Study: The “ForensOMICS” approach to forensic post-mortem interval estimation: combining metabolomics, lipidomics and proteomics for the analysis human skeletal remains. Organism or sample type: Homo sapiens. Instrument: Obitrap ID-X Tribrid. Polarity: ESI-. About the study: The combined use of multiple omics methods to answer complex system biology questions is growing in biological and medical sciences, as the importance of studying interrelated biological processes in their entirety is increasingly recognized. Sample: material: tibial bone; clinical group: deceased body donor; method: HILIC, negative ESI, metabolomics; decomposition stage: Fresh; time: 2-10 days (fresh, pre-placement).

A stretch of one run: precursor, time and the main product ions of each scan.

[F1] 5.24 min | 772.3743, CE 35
>20%: 100.933	115.920	141.887	158.974	307.884	428.977	462.286	542.050	594.381	706.911	715.135	726.477. <20%: 103.091	114.972.

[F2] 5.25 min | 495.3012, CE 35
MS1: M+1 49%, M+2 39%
>20%: 199.980	289.030	378.804	459.326. <20%: 72.901	179.804	248.975	312.885	474.361.

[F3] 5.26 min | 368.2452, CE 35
>20%: 199.044	224.076	296.096	324.092. <20%: 102.848	129.081	181.033	260.941	261.105	268.065.

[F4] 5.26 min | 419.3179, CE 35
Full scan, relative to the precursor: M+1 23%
>20%: 70.908	89.024	148.956	281.690	291.346	342.342	357.282	375.270.

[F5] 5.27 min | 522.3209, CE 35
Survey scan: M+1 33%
>20%: 173.399	173.409. <20%: 90.661	94.243	109.635	118.186	156.219	212.991	235.529	252.568	377.472	421.431	430.999.

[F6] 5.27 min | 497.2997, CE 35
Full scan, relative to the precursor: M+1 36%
>20%: 117.881	204.814	227.142	391.231	451.289	459.325	497.300.

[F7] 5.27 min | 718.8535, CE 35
>20%: 104.959	174.956	194.159	242.943	482.121	520.866	605.390	672.362	697.917.

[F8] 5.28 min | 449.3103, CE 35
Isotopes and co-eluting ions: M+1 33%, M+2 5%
>20%: 99.096	104.975	104.979	113.876	256.031	303.866	408.154.

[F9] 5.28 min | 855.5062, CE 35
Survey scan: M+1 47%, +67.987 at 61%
>20%: 104.952	112.985	252.129	321.318	325.676	413.444	522.237	536.188	599.970	705.038. <20%: 92.069.

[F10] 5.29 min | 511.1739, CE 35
>20%: 102.956	225.999	306.917	315.062	333.072	465.168. <20%: 90.063	142.110	247.048	262.008	297.163	302.071.

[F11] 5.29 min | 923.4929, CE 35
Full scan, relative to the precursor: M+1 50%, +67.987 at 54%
>20%: 112.985	141.922	147.101	185.976	195.990	197.066	207.129	331.066	345.376	353.335	396.788	544.261.

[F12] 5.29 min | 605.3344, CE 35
>20%: 76.062	99.986	100.933	115.031	115.920	158.975	250.044	446.068.

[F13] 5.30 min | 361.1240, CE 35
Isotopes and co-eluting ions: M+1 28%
>20%: 61.988. <20%: 68.008	90.009	114.915	149.825	187.001	206.853	220.059	260.952	264.905	269.706	296.189	321.336	321.789	348.076.

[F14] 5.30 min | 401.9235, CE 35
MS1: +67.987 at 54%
>20%: 84.003	129.975	169.164	333.688	335.990.

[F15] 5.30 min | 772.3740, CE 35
>20%: 100.933	462.285	594.382	726.478. <20%: 104.987	130.171	167.107	192.913	213.049	218.221	287.940	324.964	384.695	738.260.

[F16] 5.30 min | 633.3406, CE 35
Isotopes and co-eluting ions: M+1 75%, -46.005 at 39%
>20%: 173.407. <20%: 79.769	97.533	149.417	185.455	196.439	296.685	476.857	497.260.

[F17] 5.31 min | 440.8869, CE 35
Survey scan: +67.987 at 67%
>20%: 68.093	72.086	138.108	146.960	174.955	281.124	289.760	304.912	319.842	419.020.

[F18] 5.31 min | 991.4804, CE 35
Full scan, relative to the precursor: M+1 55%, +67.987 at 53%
>20%: 112.985	115.945	125.113	143.848	181.074	237.291	267.061	279.127	418.934	910.712.

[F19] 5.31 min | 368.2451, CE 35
>20%: 199.044	224.076	268.065	296.097	324.092. <20%: 171.159	246.036.

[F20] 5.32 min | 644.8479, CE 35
>20%: 90.938	174.956	177.798	267.845	304.913	316.362	328.158	481.022	508.325	611.962.

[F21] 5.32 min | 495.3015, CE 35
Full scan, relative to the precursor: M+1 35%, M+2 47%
>20%: 459.325. <20%: 104.986	104.990	197.911	486.004.

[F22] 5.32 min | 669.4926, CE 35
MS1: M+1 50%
>20%: 252.887	494.986	513.760	602.507	643.191.

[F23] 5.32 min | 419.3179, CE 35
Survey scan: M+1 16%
>20%: 89.024	89.897	95.977	148.956	357.282. <20%: 109.089.

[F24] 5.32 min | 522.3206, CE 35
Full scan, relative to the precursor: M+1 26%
>20%: 173.404. <20%: 70.198	73.163	95.238	112.985	148.571	184.725	332.678.

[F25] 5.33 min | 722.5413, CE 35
>20%: 662.525. <20%: 91.097	182.168	660.516	661.521.

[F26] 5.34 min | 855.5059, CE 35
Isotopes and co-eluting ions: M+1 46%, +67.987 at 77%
>20%: 112.985	180.972	529.155	608.580	659.512. <20%: 104.967	119.109	173.147	175.040	211.967.

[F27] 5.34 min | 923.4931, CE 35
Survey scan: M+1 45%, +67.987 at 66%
>20%: 112.985	141.980	173.121	208.940	232.836	413.848	441.320	907.669. <20%: 104.907	144.975	147.838	163.135.

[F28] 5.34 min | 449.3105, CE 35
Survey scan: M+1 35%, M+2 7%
>20%: 67.919	81.955	102.042	104.910	114.105	131.053	162.078	209.864	416.961	441.022.

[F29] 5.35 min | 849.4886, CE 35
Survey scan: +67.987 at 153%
>20%: 96.048	100.061	110.870	132.886	146.960	173.994	174.955	209.201	450.793	810.047.

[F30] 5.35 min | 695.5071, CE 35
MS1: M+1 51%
>20%: 104.970	104.975	105.085	133.892	467.055	515.295	516.964	622.568	628.462	659.251	676.355.
